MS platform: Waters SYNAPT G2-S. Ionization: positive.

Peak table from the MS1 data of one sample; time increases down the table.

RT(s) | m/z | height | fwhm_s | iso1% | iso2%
185 | 281.074 | 1.4e3 | 100 | - | -
185 | 194.022 | 7.8e2 | 48 | - | -
185 | 159.982 | 4.3e2 | 48 | - | -
185 | 72.992 | 3.6e2 | 35 | - | -
185 | 239.976 | 3.1e2 | 24 | - | -
185 | 350.922 | 3.0e2 | 67 | - | -
185 | 236.067 | 2.9e2 | 24 | - | -
185 | 354.898 | 2.8e2 | 24 | - | -
185 | 320.923 | 2.3e2 | 9 | - | -
185 | 232.909 | 2.0e2 | 15 | - | -
185 | 244.954 | 1.7e2 | 13 | - | -
187 | 198.957 | 7.7e2 | 13 | - | -
187 | 219.099 | 6.4e2 | 30 | - | -
187 | 112.977 | 4.2e2 | 41 | - | -
187 | 162.950 | 3.9e2 | 50 | - | -
191 | 136.941 | 6.0e2 | 33 | - | -
191 | 158.105 | 3.6e2 | 11 | - | -
191 | 158.973 | 3.5e2 | 13 | - | -
191 | 109.030 | 1.7e2 | 20 | - | -
192 | 130.976 | 4.2e2 | 43 | - | -
192 | 155.002 | 2.8e2 | 26 | - | -
192 | 334.935 | 1.7e2 | 11 | - | -
194 | 140.971 | 5.9e2 | 20 | - | -
194 | 236.187 | 3.6e2 | 32 | - | -
194 | 184.900 | 2.9e2 | 26 | - | -
194 | 474.855 | 1.4e2 | 21 | - | -
196 | 280.895 | 7.1e2 | 63 | - | -
196 | 107.001 | 6.3e2 | 55 | - | -
196 | 116.038 | 5.7e2 | 37 | - | -
196 | 109.978 | 4.0e2 | 15 | - | -
196 | 176.998 | 2.9e2 | 28 | - | -
196 | 474.868 | 2.8e2 | 15 | - | -
198 | 111.978 | 4.8e2 | 18 | - | -
198 | 218.927 | 3.3e2 | 15 | - | -
198 | 202.912 | 3.0e2 | 39 | - | -
198 | 208.932 | 2.8e2 | 16 | - | -
198 | 133.074 | 2.8e2 | 24 | - | -
198 | 136.086 | 2.4e2 | 83 | - | -
200 | 193.946 | 4.0e2 | 15 | - | -
200 | 295.080 | 3.3e2 | 39 | - | -
